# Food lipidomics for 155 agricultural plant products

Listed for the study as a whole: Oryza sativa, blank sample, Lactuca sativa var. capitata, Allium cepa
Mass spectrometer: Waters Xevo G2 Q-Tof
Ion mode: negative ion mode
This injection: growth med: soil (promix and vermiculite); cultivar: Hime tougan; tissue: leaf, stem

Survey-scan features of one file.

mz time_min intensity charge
908.725 7.24 2.0e2 -
756.460 7.24 2.0e2 -
938.545 7.24 5.5e2 -
670.457 7.24 4.3e2 -
130.039 7.25 2.7e2 -
142.884 7.25 2.0e2 -
1423.966 7.25 5.9e2 -
1448.981 7.25 5.2e2 -
1446.959 7.25 3.2e2 -
106.041 7.25 2.6e2 -
148.057 7.25 2.0e2 -
802.580 7.26 2.4e2 -
1422.951 7.26 2.6e2 -
1443.933 7.26 2.3e2 -
121.039 7.26 2.8e2 -
320.719 7.26 2.2e2 -
101.932 7.26 2.1e2 -
897.731 7.27 3.4e2 -
136.053 7.28 1.9e2 -
1447.966 7.28 5.3e2 -
691.441 7.28 4.5e2 -
694.455 7.28 4.0e2 -
1397.966 7.28 3.4e2 -
732.442 7.28 2.3e2 -
1423.980 7.29 4.1e2 1
123.056 7.29 2.1e2 -
663.641 7.30 4.0e2 -
754.443 7.30 2.3e2 -
1449.981 7.31 5.5e2 -
142.881 7.31 3.4e2 -
870.634 7.31 3.3e2 -
1398.939 7.31 3.2e2 1
1445.936 7.31 4.3e2 -
322.717 7.31 3.0e2 -
1422.957 7.31 2.2e2 -
219.846 7.31 5.2e2 -
255.825 7.31 2.4e2 -
144.921 7.32 3.1e2 -
1419.950 7.32 2.3e2 -
754.463 7.32 2.3e2 -
871.620 7.32 3.0e2 -
134.900 7.32 1.9e2 -
868.622 7.33 3.5e2 -
221.845 7.33 2.7e2 -
106.042 7.33 2.6e2 -
693.460 7.33 5.9e2 -
1423.955 7.33 5.8e2 -
1448.965 7.33 4.0e2 -
1398.973 7.33 3.7e2 -
1395.947 7.33 2.4e2 -
870.617 7.33 2.1e2 -
694.459 7.34 4.4e2 -
144.881 7.34 4.2e2 -
136.049 7.35 2.6e2 -
1449.974 7.36 3.8e2 -
1425.968 7.36 2.6e2 -
1421.938 7.36 2.3e2 -
670.456 7.37 4.8e2 -
697.486 7.37 4.1e2 -
553.531 7.37 3.3e2 -
162.843 7.37 2.5e2 -
123.056 7.37 2.3e2 -
691.438 7.37 7.2e2 -
219.846 7.37 3.6e2 -
322.710 7.38 2.5e2 -
142.882 7.38 2.2e2 -
159.969 7.40 4.2e2 -
185.084 7.40 3.4e2 -
187.942 7.40 2.5e2 -
121.040 7.41 3.9e2 -
826.554 7.41 2.6e2 -
101.935 7.42 3.0e2 -
199.807 7.42 6.2e2 -
693.448 7.42 6.0e2 -
938.546 7.42 3.3e2 1
320.716 7.42 2.8e2 -
692.437 7.42 2.0e2 -
148.051 7.43 2.8e2 -
1397.964 7.44 3.2e2 -
672.477 7.44 3.1e2 -
136.052 7.44 2.4e2 -
696.491 7.44 2.0e2 -
1445.959 7.44 3.4e2 1
134.035 7.44 2.0e2 -
160.842 7.45 2.8e2 -
697.475 7.45 5.0e2 -
912.728 7.45 3.3e2 -
1471.970 7.46 1.9e2 -
150.068 7.46 2.0e2 -
694.458 7.47 2.8e2 -
1373.939 7.47 4.2e2 1
187.937 7.47 2.2e2 -
692.449 7.47 4.4e2 -
257.817 7.47 2.6e2 -
756.434 7.48 5.6e2 -
910.728 7.48 7.5e2 -
911.743 7.48 6.3e2 -
951.506 7.48 2.8e2 -
734.458 7.49 2.9e2 -
243.898 7.49 2.3e2 -
148.054 7.49 1.9e2 -
142.884 7.49 2.9e2 -
939.547 7.50 2.9e2 -
322.713 7.50 2.4e2 -
1449.995 7.50 4.8e2 -
1400.971 7.50 4.6e2 -
670.447 7.50 4.5e2 -
134.038 7.50 3.7e2 -
507.515 7.50 3.6e2 -
130.040 7.50 3.4e2 -
757.456 7.50 2.6e2 -
756.451 7.50 2.2e2 -
754.436 7.50 2.2e2 -
605.587 7.50 2.0e2 -
695.467 7.50 7.7e2 -
122.034 7.50 2.0e2 -
146.968 7.51 4.0e2 -
243.903 7.51 2.4e2 -
1399.975 7.51 5.3e2 -
1373.958 7.51 3.2e2 -
101.933 7.51 2.9e2 -
138.027 7.52 2.9e2 -
1421.934 7.52 2.5e2 -
201.808 7.52 2.1e2 -
694.457 7.52 4.9e2 -
695.476 7.53 7.4e2 -
1400.986 7.53 3.2e2 -
299.208 7.53 6.0e2 -
951.516 7.53 4.2e2 -
1450.998 7.53 2.4e2 -
1443.924 7.53 2.2e2 -
1425.988 7.53 2.2e2 -
679.662 7.54 7.0e2 -
943.765 7.54 4.3e2 1
320.717 7.54 3.9e2 -
101.932 7.54 2.8e2 -
1374.950 7.55 4.1e2 -
127.048 7.55 2.3e2 -
1449.969 7.55 5.0e2 -
940.551 7.55 3.0e2 -
1398.947 7.55 3.6e2 -
120.058 7.55 2.1e2 -
162.841 7.56 2.7e2 -
800.550 7.56 2.6e2 -
697.485 7.56 2.5e2 -
221.845 7.56 3.6e2 -
952.531 7.56 3.2e2 -
299.204 7.57 4.8e2 -
322.718 7.57 3.9e2 -
123.056 7.57 2.7e2 -
187.944 7.57 2.5e2 -
696.468 7.57 2.8e2 -
159.979 7.57 2.5e2 -
670.459 7.58 5.2e2 -
121.041 7.58 2.7e2 -
1448.956 7.58 2.4e2 -
124.053 7.58 2.3e2 -
1373.936 7.58 5.0e2 -
199.804 7.59 5.7e2 -
1427.001 7.59 3.4e2 -
219.845 7.59 6.2e2 -
144.878 7.59 3.3e2 -
1372.956 7.59 2.7e2 -
257.818 7.60 3.8e2 -
187.944 7.60 2.6e2 -
523.557 7.60 3.5e2 -
1397.958 7.60 2.6e2 -
1421.962 7.60 2.5e2 -
840.585 7.60 2.5e2 -
800.546 7.60 2.4e2 -
1399.958 7.61 5.0e2 -
201.955 7.61 3.4e2 -
134.037 7.61 3.1e2 -
1376.968 7.61 2.8e2 -
1445.950 7.61 2.6e2 -
732.470 7.61 2.6e2 -
320.714 7.61 2.1e2 -
691.434 7.62 5.8e2 1
672.476 7.62 5.5e2 -
1373.965 7.62 5.2e2 -
144.882 7.62 4.2e2 -
953.518 7.62 2.0e2 -
1447.959 7.62 4.2e2 -
1423.971 7.62 2.5e2 -
121.028 7.62 2.4e2 -
754.437 7.62 2.0e2 -
1399.985 7.63 4.7e2 -
121.041 7.63 2.2e2 -
699.496 7.63 5.9e2 -
756.448 7.63 2.4e2 -
952.526 7.63 2.4e2 -
1288.996 7.63 2.1e2 -
1373.954 7.64 3.6e2 1
322.715 7.64 3.5e2 -
698.483 7.64 3.4e2 -
1400.979 7.64 3.1e2 1
802.577 7.64 2.0e2 -
672.472 7.64 4.2e2 -
842.590 7.64 3.1e2 -
732.452 7.64 2.8e2 -
1524.162 7.64 2.2e2 -
1425.987 7.65 6.5e2 1
939.540 7.65 3.9e2 -
758.477 7.65 2.6e2 -
137.035 7.65 2.2e2 -
698.494 7.65 2.1e2 -
937.541 7.65 7.6e2 -
694.455 7.65 4.9e2 -
1449.970 7.65 2.3e2 -
299.200 7.66 7.6e2 1
673.482 7.66 2.2e2 -
124.050 7.66 2.9e2 -
1443.936 7.66 2.9e2 -
1447.998 7.66 2.5e2 -
954.524 7.66 2.1e2 -
1451.003 7.66 2.8e2 -
536.441 7.66 2.1e2 -
120.054 7.66 2.1e2 -
802.560 7.66 2.0e2 -
699.487 7.67 4.3e2 2
1448.978 7.67 4.1e2 -
106.040 7.67 3.1e2 -
1400.961 7.67 2.0e2 -
219.849 7.68 6.3e2 -
697.490 7.68 4.4e2 -
672.460 7.68 3.5e2 -
754.447 7.68 2.4e2 -
130.042 7.68 2.2e2 -
221.843 7.69 3.1e2 -
318.720 7.69 2.0e2 -
146.968 7.69 2.8e2 -
299.198 7.70 4.9e2 -
939.545 7.70 3.5e2 -
696.475 7.70 2.9e2 -
255.826 7.70 2.4e2 -
697.477 7.70 3.4e2 -
672.475 7.71 5.5e2 -
136.052 7.71 3.3e2 -
732.444 7.71 2.4e2 -
1400.986 7.71 2.3e2 -
299.203 7.71 7.0e2 -
144.881 7.72 4.5e2 -
673.477 7.72 2.1e2 -
322.717 7.72 3.8e2 -
255.821 7.73 3.2e2 -
732.442 7.74 3.6e2 -
756.459 7.74 2.6e2 -
199.808 7.75 4.2e2 -
134.036 7.75 2.9e2 -
121.038 7.75 2.0e2 -
157.933 7.76 1.9e2 -
1375.965 7.76 2.6e2 -
221.839 7.76 2.4e2 -
939.536 7.77 4.1e2 -
938.549 7.77 3.3e2 -
137.035 7.77 2.2e2 -
692.428 7.77 3.0e2 -
101.935 7.77 1.9e2 -
146.965 7.77 1.9e2 -
110.040 7.78 2.5e2 -
123.057 7.78 5.4e2 -
819.538 7.78 2.9e2 -
121.042 7.78 2.0e2 -
691.659 7.78 5.3e2 1
142.881 7.78 2.2e2 -
187.942 7.79 2.7e2 -
199.807 7.80 5.4e2 -
219.847 7.80 4.8e2 -
951.509 7.80 3.5e2 -
1375.977 7.80 4.7e2 -
320.717 7.80 3.5e2 -
670.465 7.81 5.4e2 -
697.483 7.81 3.0e2 -
734.456 7.81 2.4e2 -
696.474 7.82 2.8e2 -
751.634 7.82 2.1e2 -
697.470 7.83 3.1e2 -
694.454 7.83 3.0e2 -
142.883 7.83 2.3e2 -
938.539 7.83 4.5e2 -
255.821 7.83 2.9e2 -
756.447 7.83 2.7e2 -
1375.943 7.83 2.6e2 -
952.524 7.83 1.9e2 -
791.419 7.83 2.4e2 -
707.443 7.83 2.3e2 -
123.056 7.83 2.3e2 -
696.462 7.87 2.7e2 -
692.429 7.87 2.3e2 -
732.451 7.88 3.2e2 -
697.484 7.90 3.5e2 -
134.036 7.90 2.7e2 -
695.473 7.92 6.0e2 -
1376.980 7.92 4.9e2 -
954.521 7.92 3.1e2 -
146.963 7.92 2.2e2 -
299.202 7.92 7.4e2 -
322.714 7.93 3.2e2 -
732.442 7.93 3.0e2 1
939.525 7.94 2.9e2 -
672.476 7.94 3.0e2 -
320.719 7.95 4.0e2 -
127.052 7.95 2.6e2 -
130.043 7.95 1.9e2 -
319.229 7.95 2.4e2 -
693.455 7.96 7.2e2 -
673.479 7.96 2.5e2 -
751.687 7.97 5.5e2 -
219.847 7.97 4.0e2 -
697.475 7.97 2.5e2 -
939.562 7.97 2.5e2 -
732.455 7.97 2.1e2 -
695.452 7.98 6.0e2 -
144.882 7.98 3.0e2 -
972.812 7.98 2.5e2 -
142.882 7.98 2.4e2 -
971.778 7.98 2.3e2 -
742.665 7.99 2.3e2 -
134.035 8.00 3.6e2 -
221.843 8.00 3.1e2 -
692.440 8.00 2.7e2 -
293.177 8.00 2.1e2 -
257.822 8.00 2.9e2 -
835.577 8.00 2.7e2 -
320.727 8.00 2.2e2 -
951.511 8.01 4.0e2 -
130.041 8.01 2.1e2 -
136.055 8.01 2.5e2 -
695.463 8.02 5.9e2 -
106.044 8.02 2.9e2 -
485.283 8.02 2.4e2 -
120.055 8.02 4.4e2 -
870.613 8.02 2.7e2 -
124.050 8.02 2.3e2 -
751.698 8.02 1.9e2 -
299.202 8.02 5.6e2 -
691.445 8.02 3.8e2 -
121.040 8.02 2.6e2 -
699.491 8.02 2.6e2 -
231.931 8.03 3.4e2 -
123.055 8.03 2.2e2 -
868.613 8.04 2.8e2 -
144.883 8.04 3.3e2 -
802.564 8.05 2.2e2 -
182.839 8.05 1.9e2 -
732.447 8.06 3.1e2 -
101.935 8.06 2.7e2 -
693.443 8.06 7.5e2 1
150.065 8.06 3.6e2 -
937.538 8.06 2.8e2 -
121.032 8.06 2.1e2 -
199.806 8.07 5.5e2 -
696.465 8.07 3.2e2 -
322.714 8.07 2.7e2 -
793.421 8.07 2.0e2 -
146.967 8.07 2.0e2 -
123.058 8.07 3.6e2 -
299.196 8.08 5.0e2 -
756.446 8.08 2.6e2 -
197.809 8.08 7.6e2 -
144.922 8.08 2.7e2 -
951.516 8.08 2.5e2 -
187.947 8.08 2.2e2 -
550.573 8.08 2.0e2 -
195.817 8.09 5.2e2 -
261.898 8.09 1.9e2 -
159.976 8.09 2.9e2 -
221.836 8.09 2.9e2 -
101.933 8.10 2.7e2 -
732.457 8.10 2.6e2 -
299.203 8.10 6.0e2 -
199.802 8.10 4.1e2 -
693.455 8.11 7.3e2 -
142.884 8.11 2.8e2 -
255.821 8.11 2.4e2 -
130.042 8.11 2.3e2 -
673.483 8.11 2.2e2 -
697.481 8.12 3.5e2 -
939.546 8.12 2.2e2 -
320.720 8.12 2.8e2 -
146.963 8.13 3.2e2 -
691.430 8.13 6.3e2 -
756.455 8.13 2.6e2 -
694.456 8.14 4.1e2 -
197.808 8.15 7.4e2 -
187.944 8.15 3.1e2 -
221.842 8.16 3.6e2 -
121.039 8.16 5.9e2 -
106.041 8.16 3.2e2 -
719.702 8.17 7.2e2 -
136.058 8.17 3.5e2 -
697.473 8.17 3.4e2 -
320.714 8.17 2.4e2 -
938.550 8.18 3.1e2 -
146.966 8.18 2.4e2 -
243.899 8.18 2.4e2 -
951.519 8.18 2.2e2 -
162.840 8.18 2.1e2 -
148.051 8.18 3.3e2 -
719.691 8.19 6.7e2 1
